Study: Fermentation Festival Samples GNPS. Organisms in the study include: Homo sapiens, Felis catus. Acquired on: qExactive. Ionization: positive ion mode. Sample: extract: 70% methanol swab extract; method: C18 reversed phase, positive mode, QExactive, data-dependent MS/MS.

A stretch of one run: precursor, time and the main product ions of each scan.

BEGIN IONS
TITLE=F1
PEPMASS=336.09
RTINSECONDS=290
105.034 100
106.037 14
149.060 84
150.063 17
151.065 7
182.994 5
197.012 7
201.005 18
219.015 6
271.046 12
END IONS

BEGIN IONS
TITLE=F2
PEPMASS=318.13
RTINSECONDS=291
105.034 24
106.037 22
107.039 8
108.042 3
149.060 70
150.063 100
151.065 72
152.068 45
END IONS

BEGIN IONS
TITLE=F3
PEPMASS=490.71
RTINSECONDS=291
105.034 80
149.060 100
197.012 10
267.054 11
273.077 6
334.096 68
345.064 6
371.079 30
389.090 5
475.106 85
END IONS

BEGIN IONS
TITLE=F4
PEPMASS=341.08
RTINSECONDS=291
105.034 100
148.989 7
149.060 80
180.978 3
210.989 8
218.994 6
237.004 16
263.020 15
281.031 25
282.030 3
END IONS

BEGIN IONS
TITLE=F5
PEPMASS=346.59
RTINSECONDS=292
105.034 100
106.037 9
149.060 57
150.063 7
220.992 11
247.008 26
248.010 5
273.023 15
274.025 4
291.034 16
END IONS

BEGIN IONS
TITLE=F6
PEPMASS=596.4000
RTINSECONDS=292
105.034 20
149.060 12
165.971 4
183.981 5
193.967 5
211.976 100
229.987 81
252.007 51
270.020 5
282.018 37
END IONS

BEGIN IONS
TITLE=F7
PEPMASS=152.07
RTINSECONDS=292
105.034 7
106.037 22
107.039 10
108.041 23
152.068 100
END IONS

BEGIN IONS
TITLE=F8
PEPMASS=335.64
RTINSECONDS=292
105.034 100
106.037 30
149.060 89
150.063 46
151.065 19
152.067 8
197.012 19
198.015 8
215.023 6
267.053 8
END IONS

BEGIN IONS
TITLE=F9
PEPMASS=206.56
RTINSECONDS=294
105.034 100
106.037 4
160.991 4
179.001 21
197.012 49
END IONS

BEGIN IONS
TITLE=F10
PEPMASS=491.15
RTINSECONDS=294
105.034 86
149.060 100
197.012 9
267.053 12
334.096 72
345.064 6
371.079 31
375.140 5
475.106 84
476.108 11
END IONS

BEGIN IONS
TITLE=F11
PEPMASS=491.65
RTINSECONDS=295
105.034 87
149.060 100
150.063 10
197.012 13
267.054 12
334.096 58
371.078 23
372.083 4
475.106 70
476.111 21
END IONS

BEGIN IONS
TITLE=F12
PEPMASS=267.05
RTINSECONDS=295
105.034 19
149.059 22
179.001 23
197.012 100
214.986 7
215.022 34
221.190 9
225.185 24
249.185 16
267.053 13
END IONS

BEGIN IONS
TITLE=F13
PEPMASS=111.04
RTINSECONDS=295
111.044 42
111.081 100
111.092 25
END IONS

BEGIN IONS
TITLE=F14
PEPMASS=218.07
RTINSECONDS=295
105.034 100
106.037 3
179.001 10
186.109 2
197.012 48
215.022 17
END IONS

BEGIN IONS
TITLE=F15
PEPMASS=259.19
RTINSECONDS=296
107.086 17
111.081 2
117.091 4
125.096 100
135.080 10
143.107 17
153.091 11
171.101 17
189.112 62
END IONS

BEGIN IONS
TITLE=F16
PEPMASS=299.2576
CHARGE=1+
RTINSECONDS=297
109.101 100
111.117 60
123.117 75
133.101 70
137.132 44
141.127 72
147.117 53
155.143 73
161.132 45
245.226 65
END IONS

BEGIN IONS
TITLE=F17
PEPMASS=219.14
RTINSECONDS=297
115.041 12
124.046 24
160.100 11
169.106 34
173.119 15
178.111 82
182.124 13
187.116 100
196.122 50
213.079 10
END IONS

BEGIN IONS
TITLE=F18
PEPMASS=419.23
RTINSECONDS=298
123.008 13
141.018 57
159.029 56
169.013 69
187.023 100
197.081 3
215.018 14
225.075 4
243.086 3
391.144 3
END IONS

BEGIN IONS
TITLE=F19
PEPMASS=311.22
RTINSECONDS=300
107.086 8
109.101 11
125.096 17
133.101 7
142.939 26
153.091 7
167.106 15
247.205 7
275.200 19
293.211 100
END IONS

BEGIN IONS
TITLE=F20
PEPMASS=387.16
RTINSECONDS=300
136.921 9
154.932 28
172.943 76
190.953 50
305.108 3
323.119 26
341.130 100
359.140 12
END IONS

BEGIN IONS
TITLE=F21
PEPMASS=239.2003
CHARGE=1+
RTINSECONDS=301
105.034 31
109.101 98
119.086 28
121.101 42
123.117 54
133.101 41
137.132 29
147.117 40
203.179 100
221.190 44
END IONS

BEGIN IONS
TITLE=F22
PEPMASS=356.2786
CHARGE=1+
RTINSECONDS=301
128.143 82
154.122 38
169.122 29
172.133 48
261.222 26
279.231 27
292.234 28
296.258 100
338.268 20
356.279 50
END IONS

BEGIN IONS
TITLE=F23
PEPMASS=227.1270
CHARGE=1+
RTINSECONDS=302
107.086 13
109.102 11
113.964 4
125.096 50
135.080 8
151.112 4
153.091 4
171.101 10
189.112 30
227.127 100
END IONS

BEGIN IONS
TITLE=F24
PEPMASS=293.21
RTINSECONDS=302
105.034 31
149.060 98
149.096 32
151.112 29
163.111 42
165.127 57
179.143 24
247.205 35
275.200 47
293.210 100
END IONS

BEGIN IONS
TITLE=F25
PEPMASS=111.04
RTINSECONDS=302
111.044 35
111.081 100
111.092 22
END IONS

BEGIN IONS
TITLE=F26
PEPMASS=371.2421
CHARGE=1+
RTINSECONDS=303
107.086 19
109.101 17
125.096 100
127.112 46
135.080 10
153.091 8
171.101 24
189.112 38
227.128 11
285.010 8
END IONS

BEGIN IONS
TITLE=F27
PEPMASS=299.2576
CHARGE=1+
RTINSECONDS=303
107.086 45
109.101 100
111.117 43
123.117 76
133.101 51
137.132 43
141.127 95
147.117 43
155.143 92
245.226 59
END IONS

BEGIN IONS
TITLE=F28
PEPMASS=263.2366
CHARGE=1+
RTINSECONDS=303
109.101 54
119.086 27
121.101 35
123.117 32
133.101 39
135.117 28
147.117 34
161.132 31
245.226 100
263.237 100
END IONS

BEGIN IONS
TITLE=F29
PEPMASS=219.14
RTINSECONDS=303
124.046 10
133.069 7
159.103 8
160.100 11
169.106 33
178.111 82
187.116 100
196.122 48
205.127 8
213.080 7
END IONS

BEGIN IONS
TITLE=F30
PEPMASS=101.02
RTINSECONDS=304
101.024 100
101.060 28
101.071 11
101.079 26
END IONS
